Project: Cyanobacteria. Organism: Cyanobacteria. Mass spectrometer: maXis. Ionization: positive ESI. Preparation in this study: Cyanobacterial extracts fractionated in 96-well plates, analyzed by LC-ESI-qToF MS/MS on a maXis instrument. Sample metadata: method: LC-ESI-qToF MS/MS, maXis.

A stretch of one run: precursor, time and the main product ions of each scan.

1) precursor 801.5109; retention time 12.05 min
ABUNDANT (above 25% of base peak) at m/z 136.1129, 137.1122, 146.1151, 159.0677, 226.9490, 237.1185, 475.4182, 496.3282, 522.5947, 523.3200, 524.3246, 553.9745, 612.6399, 799.7902.

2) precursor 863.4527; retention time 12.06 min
ABUNDANT (above 25% of base peak) at m/z 325.2109, 583.2510, 584.2512, 585.2488, 607.2497, 607.8494, 685.4207, 859.5422, 860.5451, 861.4695, 861.5541.
LESS ABUNDANT (5-25%) at m/z 184.9355, 371.1525, 777.5305.

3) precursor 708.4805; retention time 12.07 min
ABUNDANT (above 25% of base peak) at m/z 439.2059, 495.2653, 496.2697, 551.3291, 663.4520, 664.4557.
LESS ABUNDANT (5-25%) at m/z 201.9653, 440.2063, 495.3164, 552.3300, 553.3401, 607.3926, 665.4593, 705.4749.

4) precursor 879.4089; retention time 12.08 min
ABUNDANT (above 25% of base peak) at m/z 217.1048, 583.2449, 811.4618, 812.4631.
LESS ABUNDANT (5-25%) at m/z 159.9246, 536.2486, 584.2568, 596.2800, 597.2827, 638.6554, 813.4681, 874.5800, 875.5814, 877.4876.

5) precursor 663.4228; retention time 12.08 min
ABUNDANT (above 25% of base peak) at m/z 439.2008, 495.2664, 496.2699, 607.3843.
LESS ABUNDANT (5-25%) at m/z 158.9659, 163.0784, 307.1211, 383.1411, 551.3275, 608.3896, 630.3884, 644.6941, 661.3435, 661.4494.

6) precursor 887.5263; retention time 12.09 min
ABUNDANT (above 25% of base peak) at m/z 539.2383, 609.2620.
LESS ABUNDANT (5-25%) at m/z 226.9540, 227.1493, 548.2406, 549.2445, 591.2543, 608.2492, 613.3020, 614.2510, 685.4169, 750.5069, 883.6534, 884.6586.

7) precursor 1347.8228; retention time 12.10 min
ABUNDANT (above 25% of base peak) at m/z 685.4363, 686.4382.
LESS ABUNDANT (5-25%) at m/z 687.4363.
LOW ABUNDANCE (below 5%) at m/z 226.9485, 342.9432, 430.9173, 671.5419, 684.4135, 685.5230, 879.4413, 901.4205, 931.4773, 960.4156, 1331.6456.

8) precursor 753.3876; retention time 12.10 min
ABUNDANT (above 25% of base peak) at m/z 685.4340, 686.4346, 711.3832.
LESS ABUNDANT (5-25%) at m/z 330.1584, 336.7140, 655.3849, 687.4384, 695.3799, 709.3765, 710.3809, 712.3857, 749.5222, 750.5171, 751.5126.

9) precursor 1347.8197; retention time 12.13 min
ABUNDANT (above 25% of base peak) at m/z 685.4324, 686.4420.
LESS ABUNDANT (5-25%) at m/z 663.4621, 685.6428, 687.4348, 687.6453, 688.4443, 891.5779, 901.4097, 931.1490, 954.5165, 1010.1423, 1049.3582, 1233.8508.

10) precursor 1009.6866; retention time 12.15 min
ABUNDANT (above 25% of base peak) at m/z 226.9513, 345.0700, 347.1845, 348.1920, 348.2887, 349.2452, 373.2531, 685.4294, 686.4427, 702.8400, 707.5173, 753.4888, 811.4619, 879.4519.

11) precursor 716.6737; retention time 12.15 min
ABUNDANT (above 25% of base peak) at m/z 186.1095, 226.9509, 282.0861, 301.1765, 343.9397, 364.9451, 400.2100, 485.3418, 566.9076, 599.4013, 648.5568, 676.5447, 714.2957, 714.5748.

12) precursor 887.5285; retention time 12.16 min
ABUNDANT (above 25% of base peak) at m/z 539.2396, 609.2728.
LESS ABUNDANT (5-25%) at m/z 226.9518, 516.2394, 536.2314, 540.2429, 549.2476, 591.2581, 608.2484, 610.2732, 611.2709, 749.5173, 883.6513, 884.6635.

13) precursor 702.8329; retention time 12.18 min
ABUNDANT (above 25% of base peak) at m/z 158.9652, 226.9515, 430.9091.
LESS ABUNDANT (5-25%) at m/z 303.2142, 362.9227, 430.9775, 494.5692, 498.8194, 566.8734, 663.4492, 677.3889, 698.9933, 700.5015, 700.6523.

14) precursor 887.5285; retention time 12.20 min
ABUNDANT (above 25% of base peak) at m/z 539.2408, 591.2600, 609.2628.
LESS ABUNDANT (5-25%) at m/z 503.2422, 532.2389, 537.2313, 549.2510, 559.2352, 560.2323, 592.2538, 608.2572, 611.2775, 883.6582, 884.6470.

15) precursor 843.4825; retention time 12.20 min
ABUNDANT (above 25% of base peak) at m/z 775.5308, 776.5349.
LESS ABUNDANT (5-25%) at m/z 151.1519, 226.9508, 299.0972, 324.1117, 497.3104, 520.2928, 615.4969, 616.4990, 777.5430, 840.5131, 840.6895, 841.5040.

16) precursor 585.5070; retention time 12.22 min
ABUNDANT (above 25% of base peak) at m/z 447.8996, 537.5535, 555.3530, 582.4035, 582.9116, 583.4086.
LESS ABUNDANT (5-25%) at m/z 226.9518, 284.9241, 310.9103, 311.9393, 486.8026, 571.4557, 581.6674, 583.3258.

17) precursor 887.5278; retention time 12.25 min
ABUNDANT (above 25% of base peak) at m/z 539.2438, 609.2698.
LESS ABUNDANT (5-25%) at m/z 226.9511, 503.2393, 540.2406, 549.2473, 559.2385, 591.2617, 592.2538, 608.2586, 610.2731, 883.6459, 884.6619, 885.7110.

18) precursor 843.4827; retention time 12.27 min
ABUNDANT (above 25% of base peak) at m/z 226.9501, 615.4879, 775.5295, 776.5330, 777.5339, 841.5087.
LESS ABUNDANT (5-25%) at m/z 353.2697, 389.2445, 430.9053, 566.8879, 614.5070, 616.4971, 840.4782, 841.6981.

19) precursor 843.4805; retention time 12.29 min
ABUNDANT (above 25% of base peak) at m/z 775.5310, 776.5329, 841.5012.
LESS ABUNDANT (5-25%) at m/z 341.0501, 353.2660, 498.3095, 614.4832, 615.4922, 616.4999, 777.5321, 797.5107, 839.4892, 840.4918, 840.7431.

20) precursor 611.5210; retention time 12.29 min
ABUNDANT (above 25% of base peak) at m/z 213.0348, 282.3154, 308.2914, 339.2736, 350.9521, 361.0223, 450.5096, 520.5766, 538.6039, 563.5581, 607.6536, 608.6678, 609.3757, 609.6484.

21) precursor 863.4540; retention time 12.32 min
ABUNDANT (above 25% of base peak) at m/z 583.2493, 584.2504, 585.2554, 607.2513, 608.2502, 861.4739.
LESS ABUNDANT (5-25%) at m/z 226.9496, 270.9803, 482.3070, 522.6077, 566.8887, 605.2314, 861.5802, 861.6738.

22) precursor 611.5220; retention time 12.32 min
ABUNDANT (above 25% of base peak) at m/z 277.1702, 282.3196, 283.2263, 308.3012, 441.1745, 472.9014, 492.5570, 543.0026, 544.2863, 583.2465, 589.3953, 608.6582, 609.4042, 609.6735.

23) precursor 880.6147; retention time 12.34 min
ABUNDANT (above 25% of base peak) at m/z 218.1028, 226.9495, 244.0767, 336.9449, 355.2101, 380.3264, 545.9158, 555.2284, 798.2335, 811.4649, 812.4652, 813.4716, 815.5697, 878.6742.

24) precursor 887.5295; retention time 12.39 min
ABUNDANT (above 25% of base peak) at m/z 539.2424, 549.2509, 550.2540, 591.2615, 609.2717, 610.2761.
LESS ABUNDANT (5-25%) at m/z 226.9537, 494.5760, 531.2420, 532.2454, 559.2330, 608.2677, 883.6539, 885.5582.

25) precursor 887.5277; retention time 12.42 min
ABUNDANT (above 25% of base peak) at m/z 539.2432, 549.2482, 550.2525, 591.2570, 609.2721, 610.2722, 883.6586, 885.5522.
LESS ABUNDANT (5-25%) at m/z 226.9520, 504.2608, 531.2435, 592.2582, 611.2766, 884.6562.

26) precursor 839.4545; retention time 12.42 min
ABUNDANT (above 25% of base peak) at m/z 226.9534, 430.9043, 566.8867, 583.2537, 615.4954, 634.8771, 775.5338, 776.5300.
LESS ABUNDANT (5-25%) at m/z 158.9646, 227.9534, 497.3085, 617.5181, 702.8671, 837.5511.

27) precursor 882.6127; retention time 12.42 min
ABUNDANT (above 25% of base peak) at m/z 549.2567, 591.2589, 608.2705, 609.2734, 610.2707, 638.6576, 811.4675, 813.4609, 880.6609.
LESS ABUNDANT (5-25%) at m/z 217.1080, 226.9519, 640.6592, 825.5238, 879.4472.

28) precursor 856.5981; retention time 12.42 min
ABUNDANT (above 25% of base peak) at m/z 226.9494, 854.6376.
LESS ABUNDANT (5-25%) at m/z 135.0461, 214.9779, 563.5103, 650.8340, 753.5668, 775.5479, 789.5370, 790.5549, 852.5969, 854.5696, 854.7064, 854.7664.

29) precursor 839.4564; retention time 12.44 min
ABUNDANT (above 25% of base peak) at m/z 226.9522, 430.9170, 566.8837, 702.8635, 775.5338, 776.5344.
LESS ABUNDANT (5-25%) at m/z 158.9630, 294.9406, 362.9265, 555.2170, 556.2115, 583.2587, 634.8742, 836.6120.

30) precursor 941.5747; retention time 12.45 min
ABUNDANT (above 25% of base peak) at m/z 91.0373, 226.9531, 265.9489, 430.9092, 431.9279, 496.1602, 498.8984, 509.2964, 522.6270, 566.9012, 634.8725, 659.3525, 685.3742, 775.5390.

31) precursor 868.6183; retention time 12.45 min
ABUNDANT (above 25% of base peak) at m/z 533.2553, 592.2690, 593.2766, 594.2787.
LESS ABUNDANT (5-25%) at m/z 534.2582, 865.5016.
LOW ABUNDANCE (below 5%) at m/z 226.9535, 459.2148, 460.2254, 519.2371, 561.2469, 583.2480, 595.2839, 866.5107.

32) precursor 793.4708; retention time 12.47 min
ABUNDANT (above 25% of base peak) at m/z 725.5176, 726.5200.
LESS ABUNDANT (5-25%) at m/z 469.2761, 470.2834, 497.3093, 727.5228, 747.4955, 748.5027, 791.5301.
LOW ABUNDANCE (below 5%) at m/z 170.0825, 565.4670, 728.5154, 756.5281, 790.4969.

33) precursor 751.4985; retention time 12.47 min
ABUNDANT (above 25% of base peak) at m/z 158.9622, 211.2068, 469.2784, 470.2752, 523.3297, 710.3951, 712.3645, 747.8523, 748.8617, 749.5215.
LESS ABUNDANT (5-25%) at m/z 494.5747, 709.3808, 749.5910, 749.8660.

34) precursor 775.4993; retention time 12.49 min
ABUNDANT (above 25% of base peak) at m/z 226.9532, 335.2617, 496.5877, 497.3098, 498.3101, 519.2894, 773.6233.
LESS ABUNDANT (5-25%) at m/z 185.0620, 231.0010, 300.9642, 403.8749, 469.2658, 614.4836, 771.4792.

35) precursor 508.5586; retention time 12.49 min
ABUNDANT (above 25% of base peak) at m/z 210.8273, 226.9482, 256.2995, 262.1671, 271.3229, 283.8319, 302.1841, 371.1624, 372.1769, 440.1371, 464.5320, 505.3150, 505.4387, 506.3519.

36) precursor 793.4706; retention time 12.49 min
ABUNDANT (above 25% of base peak) at m/z 725.5135, 726.5179.
LESS ABUNDANT (5-25%) at m/z 226.9538, 469.2715, 471.2855, 497.3089, 563.4573, 724.4707, 727.5219, 747.4952, 756.4955, 789.9120.
LOW ABUNDANCE (below 5%) at m/z 249.9144, 791.5889.

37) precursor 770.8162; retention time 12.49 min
ABUNDANT (above 25% of base peak) at m/z 158.9674, 226.9511, 227.9681, 335.2609, 388.8554, 401.9495, 430.9178, 497.3108, 498.8982, 499.9016, 519.2911, 634.8818, 678.7167, 702.3430.

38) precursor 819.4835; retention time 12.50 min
ABUNDANT (above 25% of base peak) at m/z 751.5298, 752.5336.
LESS ABUNDANT (5-25%) at m/z 226.9532, 362.9147, 522.5999, 537.3073, 591.4926, 593.5316, 753.5347, 754.5341, 773.5009, 815.5548, 816.5124, 817.5120.

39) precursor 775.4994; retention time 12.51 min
ABUNDANT (above 25% of base peak) at m/z 775.4985.
LESS ABUNDANT (5-25%) at m/z 226.9411, 497.2900, 498.2831, 519.2656, 520.2732, 772.8333.
LOW ABUNDANCE (below 5%) at m/z 113.0627, 362.9070, 498.8857, 771.6088, 771.8259, 772.4601, 773.8427.

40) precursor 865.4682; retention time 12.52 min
ABUNDANT (above 25% of base peak) at m/z 533.2315, 583.2227, 592.2371, 593.2493, 863.4540, 865.4650.
LESS ABUNDANT (5-25%) at m/z 226.9425, 521.2783, 585.2346, 641.4886, 725.4927, 726.5453, 727.4985, 862.6076.

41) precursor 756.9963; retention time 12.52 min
ABUNDANT (above 25% of base peak) at m/z 752.5031, 753.5087, 754.5146.
LESS ABUNDANT (5-25%) at m/z 216.9125, 279.9648, 321.2268, 341.3896, 471.2697, 624.8154, 644.9037, 691.4404, 754.6902, 755.3000, 756.9941.

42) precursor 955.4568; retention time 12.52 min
ABUNDANT (above 25% of base peak) at m/z 226.9420, 751.4993, 752.5074, 889.4719.
LESS ABUNDANT (5-25%) at m/z 259.0590, 273.1759, 563.2901, 773.4802, 774.4681, 890.4772, 891.4972, 909.4574, 910.4465, 953.6487.
